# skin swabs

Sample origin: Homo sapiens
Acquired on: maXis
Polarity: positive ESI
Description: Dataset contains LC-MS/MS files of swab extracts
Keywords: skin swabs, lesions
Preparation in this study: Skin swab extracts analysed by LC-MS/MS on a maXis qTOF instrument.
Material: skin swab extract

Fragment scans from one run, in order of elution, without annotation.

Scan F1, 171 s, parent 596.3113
m/z  Abund
104.058  563
117.069  449
120.084  600
171.120  398
189.097  487
244.082  386
245.076  373
251.124  348
256.107  392
271.088  462
282.169  859
287.076  430
287.146  392
294.152  417
303.223  398
306.151  367
320.192  500
360.222  563
361.964  683
378.105  398
405.221  506
409.174  411
410.287  367
418.166  493
426.275  500
439.161  398
441.276  474
498.452  367
546.724  999
550.337  398
553.933  506
556.709  474
587.279  367
590.278  360
594.248  689
594.403  386

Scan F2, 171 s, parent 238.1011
m/z  Abund
103.055  35
106.070  35
120.080  496
146.098  32
166.087  221
192.102  999
193.105  155
220.100  136

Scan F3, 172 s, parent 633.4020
m/z  Abund
160.098  50
204.124  170
218.136  43
219.140  40
220.154  42
248.149  224
251.105  38
262.164  137
264.181  49
292.173  205
293.177  44
306.193  89
307.197  63
336.199  247
350.219  356
351.218  64
352.230  50
380.227  221
381.230  72
394.247  151
395.233  39
424.258  240
438.267  150
468.281  131
483.291  44
512.299  65
556.339  49
572.620  38
585.276  49
588.356  404
589.365  215
590.371  181
618.303  44
618.370  999
619.370  129
633.411  60

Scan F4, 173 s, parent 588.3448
m/z  Abund
84.063  165
89.059  295
91.059  135
125.055  185
129.103  185
131.085  174
193.152  135
215.142  177
227.065  148
262.169  476
289.120  135
306.190  836
307.181  150
308.205  150
316.691  143
350.212  635
351.221  218
353.223  183
373.232  214
394.237  529
438.271  419
462.775  168
472.212  187
482.293  220
483.302  157
499.599  185
517.225  154
534.372  207
546.349  179
547.327  360
572.346  143
574.336  500
585.287  999
585.404  137
586.135  273
586.286  280

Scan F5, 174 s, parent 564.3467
m/z  Abund
89.059  70
133.087  300
175.096  36
177.111  195
221.140  43
283.172  33
547.332  999
548.334  255
549.353  34
561.314  54

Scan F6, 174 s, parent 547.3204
m/z  Abund
89.059  145
133.085  999
143.079  83
175.101  201
177.111  592
177.198  61
183.146  63
195.075  63
206.139  101
219.118  59
221.142  268
246.138  79
250.160  159
265.166  58
277.107  65
277.944  82
283.173  115
294.161  62
305.171  61
309.188  86
353.152  63
369.192  60
382.243  76
387.479  81
397.250  83
454.718  88
457.652  145
460.305  60
497.280  64
500.312  103
501.299  93
503.331  60
531.312  326
531.379  105
541.771  71
544.286  71

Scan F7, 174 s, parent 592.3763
m/z  Abund
88.043  228
89.048  133
105.044  240
118.089  237
129.136  294
133.084  999
147.069  197
167.090  161
181.062  260
193.048  172
243.139  149
283.167  142
298.077  158
322.116  203
351.214  206
354.940  142
377.187  149
378.236  149
412.119  163
422.236  192
435.953  154
438.226  174
468.258  208
503.475  192
512.243  197
514.995  246
547.334  694
548.341  233
557.281  203
574.263  156
574.344  475
587.068  165
588.257  298
588.420  271
589.356  185
590.641  226

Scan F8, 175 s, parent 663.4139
m/z  Abund
121.085  211
133.082  222
182.077  140
198.092  159
201.077  134
203.066  234
206.966  155
211.083  180
243.156  186
244.103  173
248.155  159
281.139  144
284.127  201
299.159  136
349.186  165
361.986  192
382.145  159
394.211  171
411.254  161
423.195  142
446.919  211
454.268  186
473.700  165
528.287  171
568.331  138
585.347  253
605.966  182
610.372  182
613.204  155
618.371  999
619.378  157
622.031  282
628.361  196
648.382  445
661.332  182
661.775  163

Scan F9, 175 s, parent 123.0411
m/z  Abund
79.054  150
88.024  33
105.032  7
123.044  999

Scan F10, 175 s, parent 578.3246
m/z  Abund
89.060  129
103.043  211
133.086  150
136.049  91
147.044  94
148.068  77
155.110  76
177.112  162
178.113  115
184.095  89
191.089  213
237.148  87
238.086  96
250.150  85
265.170  172
269.018  97
283.023  105
294.201  82
295.170  119
298.143  83
359.196  78
363.056  77
371.131  85
413.203  109
422.204  81
442.170  89
484.231  116
506.260  95
519.896  94
561.266  93
561.313  999
562.318  278
575.281  90
575.833  130
576.358  160
576.394  94

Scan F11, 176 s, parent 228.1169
m/z  Abund
181.947  207
191.171  953
194.086  792
211.101  999

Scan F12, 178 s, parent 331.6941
m/z  Abund
89.065  478
107.086  341
114.086  289
133.086  444
134.089  226
142.095  453
147.080  236
149.061  279
163.072  180
164.992  180
169.103  258
177.106  202
183.020  304
190.125  214
204.142  220
220.171  230
235.145  348
242.159  276
248.147  574
253.113  261
262.161  133
264.171  223
269.176  136
277.141  236
292.174  999
293.182  202
294.058  251
307.104  174
316.206  279
321.100  223
330.157  366

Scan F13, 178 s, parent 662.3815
m/z  Abund
204.123  165
219.118  86
235.098  113
245.087  87
248.150  232
255.150  91
258.143  123
292.173  244
301.020  127
325.046  85
336.200  171
380.224  424
381.241  102
424.245  325
425.257  164
426.252  108
431.170  101
452.251  90
468.278  181
469.266  135
495.798  121
499.084  121
513.362  99
523.325  90
524.717  137
547.352  106
551.826  97
556.336  232
588.145  99
602.277  99
616.343  87
629.288  107
633.799  91
635.402  89
660.802  85
662.389  999

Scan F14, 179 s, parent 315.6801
m/z  Abund
90.063  301
104.042  177
133.083  999
135.095  205
138.044  449
149.054  261
156.993  265
185.112  169
189.039  277
207.126  249
214.116  221
215.149  273
217.127  217
229.136  180
232.133  68
233.073  193
262.161  132
272.886  72
277.105  337
299.136  237
303.104  237
309.187  229

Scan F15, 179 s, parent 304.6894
m/z  Abund
103.041  583
122.070  287
124.083  502
144.100  741
177.114  999
195.122  421
211.153  531
218.139  373
243.146  291
270.164  53
287.237  406

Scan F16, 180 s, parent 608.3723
m/z  Abund
89.061  416
120.087  178
133.085  410
134.088  265
147.075  160
153.087  170
161.119  220
177.114  157
178.113  139
183.148  155
191.093  307
217.116  147
221.133  153
236.128  133
242.118  143
243.157  151
263.156  153
281.136  182
296.092  145
330.183  226
345.189  141
359.120  143
371.228  141
425.214  220
553.786  180
559.316  170
573.189  157
591.359  999
591.664  205
592.364  369
593.362  294
602.074  135
605.268  232
605.337  607
606.247  172
606.335  506

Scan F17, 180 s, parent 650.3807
m/z  Abund
103.039  309
129.103  317
177.103  360
203.066  351
227.106  292
228.125  326
247.132  474
253.162  351
276.144  385
285.165  343
294.885  305
298.147  351
337.099  326
343.197  284
350.221  351
413.197  347
413.990  317
424.246  334
432.236  313
439.248  453
463.167  313
471.234  347
495.798  322
497.244  394
575.931  313
596.798  313
601.320  491
605.351  389
621.350  377
626.366  334
628.378  381
632.344  334
632.385  364
635.373  999
636.400  474
642.270  309

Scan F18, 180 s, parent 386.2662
m/z  Abund
89.063  118
116.069  69
147.110  48
189.104  66
205.143  109
209.136  48
210.118  50
215.130  43
217.079  69
218.111  37
219.139  47
229.144  67
249.175  99
263.187  145
264.195  78
268.154  97
285.135  90
311.213  129
336.199  34
349.210  31
350.150  50
352.231  61
369.250  999
370.248  270
371.256  66
380.233  192
384.028  68

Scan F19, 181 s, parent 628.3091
m/z  Abund
106.048  483
163.067  449
204.136  460
223.110  403
253.141  574
280.995  386
302.066  397
306.162  386
369.171  483
383.225  585
387.195  409
391.661  465
392.196  386
425.221  341
427.040  749
471.816  397
473.194  477
479.241  528
480.261  414
495.293  392
531.781  397
554.002  523
567.087  392
569.322  999
573.116  460
608.391  500
609.860  431
611.327  375
615.034  624
616.276  358
620.294  375
625.230  392
625.376  511
625.758  397
626.314  903
626.599  590

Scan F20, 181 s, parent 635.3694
m/z  Abund
89.060  534
103.036  76
117.097  99
131.070  197
133.086  999
134.090  173
147.063  95
161.117  191
177.114  934
179.117  91
221.141  507
235.120  128
239.148  120
261.156  93
265.164  240
278.155  90
283.203  79
285.187  86
290.164  83
309.193  318
337.154  95
353.211  153
360.175  89
371.228  92
397.248  160
406.237  85
408.052  80
441.275  279
464.725  104
485.303  103
536.187  87
544.170  76
557.931  76
579.345  76
588.651  91
633.339  100

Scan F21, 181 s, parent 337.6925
m/z  Abund
89.059  570
89.098  158
128.073  152
133.086  999
134.086  118
144.076  324
153.026  132
162.103  129
166.093  203
177.113  362
188.097  243
189.046  166
200.859  163
205.091  148
210.115  375
215.061  128
218.135  193
230.060  115
232.138  209
233.068  120
240.111  126
254.141  152
262.123  121
262.168  319
263.156  121
295.197  156
301.105  131
307.175  190
321.130  132
329.183  605
329.686  126
330.668  161

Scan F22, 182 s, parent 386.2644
m/z  Abund
99.074  139
117.087  144
132.105  167
133.074  102
151.147  218
155.065  167
177.113  209
177.968  98
204.117  58
205.136  88
219.125  81
235.156  332
248.142  153
249.176  107
258.174  134
263.185  49
275.180  86
281.983  97
292.184  179
293.190  167
294.199  76
297.010  84
299.077  86
303.122  121
305.168  104
336.201  60
352.232  93
368.094  62
368.198  179
369.244  999
370.244  90
371.226  139
380.232  104
386.267  262

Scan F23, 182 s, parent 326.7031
m/z  Abund
89.059  999
107.082  184
133.059  115
133.083  523
146.093  285
167.105  198
168.134  214
175.093  292
177.086  186
177.108  220
177.189  80
189.130  140
193.050  147
197.143  161
205.053  257
215.139  154
233.978  177
239.151  147
245.828  156
261.069  248
263.139  202
265.178  195
275.155  110
281.164  168
285.262  154
308.106  94
309.163  131
318.181  172

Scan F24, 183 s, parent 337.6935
m/z  Abund
89.059  999
112.087  210
131.069  145
133.085  500
151.077  199
155.102  265
161.065  292
163.109  186
166.092  478
177.084  251
177.112  322
178.056  262
188.097  224
189.037  142
229.959  224
230.119  145
234.073  161
253.119  142
279.097  328
283.173  175
315.150  194
315.659  262
319.072  139
320.292  199
329.190  606
331.170  136
335.307  188
336.184  164

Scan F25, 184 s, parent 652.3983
m/z  Abund
133.084  999
177.103  327
179.029  221
221.139  247
229.131  281
278.190  310
279.142  259
280.130  310
297.125  298
314.921  399
357.210  344
359.040  349
368.175  523
372.225  217
393.156  315
407.250  217
421.235  485
444.211  370
495.259  247
535.133  259
536.961  672
541.347  357
577.812  272
578.387  268
600.061  263
604.398  336
609.197  272
620.553  421
633.193  276
635.389  442
635.552  272
637.278  378
637.429  306
649.339  510
650.295  846
650.345  595

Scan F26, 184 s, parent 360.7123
m/z  Abund
89.058  987
112.076  328
125.135  401
131.082  352
133.087  999
133.109  319
144.079  450
145.097  442
154.100  483
163.073  413
166.089  602
174.121  405
175.095  590
177.111  663
195.121  413
211.125  369
221.137  508
223.846  282
227.178  307
239.153  282
243.149  426
245.163  295
254.142  970
263.177  569
306.199  516
307.173  393
307.200  315
315.157  352
331.167  426
348.167  340
350.224  774
351.706  540
353.229  348
354.215  405
359.189  569

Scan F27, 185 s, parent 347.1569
m/z  Abund
89.060  555
102.065  64
123.081  157
129.015  150
133.086  999
142.088  62
151.079  148
155.099  237
163.094  142
177.112  592
191.035  179
199.148  37
213.076  62
219.122  146
221.135  128
225.128  128
232.151  164
239.152  99
241.130  79
242.307  97
243.149  133
249.145  106
265.163  194
266.986  104
290.149  144
309.186  205
311.093  126
327.206  163
331.167  88
335.192  113
338.721  174
340.211  232

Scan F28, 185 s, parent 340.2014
m/z  Abund
76.053  97
80.053  75
89.060  919
102.067  83
129.051  47
130.102  51
133.087  999
134.090  58
134.110  40
135.103  39
135.170  51
155.101  34
175.099  71
177.112  616
181.066  59
183.115  38
185.095  41
195.122  41
199.130  78
204.889  39
206.059  64
206.113  60
221.137  244
222.142  46
251.087  41
265.170  97
283.175  89
295.206  44
296.329  33
303.038  65
321.168  38
322.739  31
328.196  34
333.182  44
338.223  50

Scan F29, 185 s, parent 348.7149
m/z  Abund
89.060  328
101.021  128
124.079  165
130.086  131
133.086  999
134.088  84
135.083  83
135.101  96
153.996  123
155.095  140
159.095  84
175.101  93
177.113  819
188.106  97
199.127  323
199.177  147
210.114  115
221.139  438
243.152  363
260.248  80
293.137  87
309.200  152
311.116  147
318.700  91
327.198  95
331.164  84
340.205  505
340.374  81
340.704  247
347.173  111
347.205  87

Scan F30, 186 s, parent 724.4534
m/z  Abund
89.059  359
133.081  451
175.069  441
177.109  436
186.065  606
195.124  456
205.118  650
219.135  465
229.120  344
254.148  339
259.126  393
287.161  485
344.698  388
360.193  427
364.184  422
399.935  465
416.104  427
420.151  354
442.302  412
482.166  349
503.300  427
507.022  465
509.303  369
525.394  344
597.179  349
600.801  320
630.066  393
646.278  431
679.416  999
680.402  596
684.895  427
697.334  441
699.264  335
707.422  436
719.296  451
722.151  480
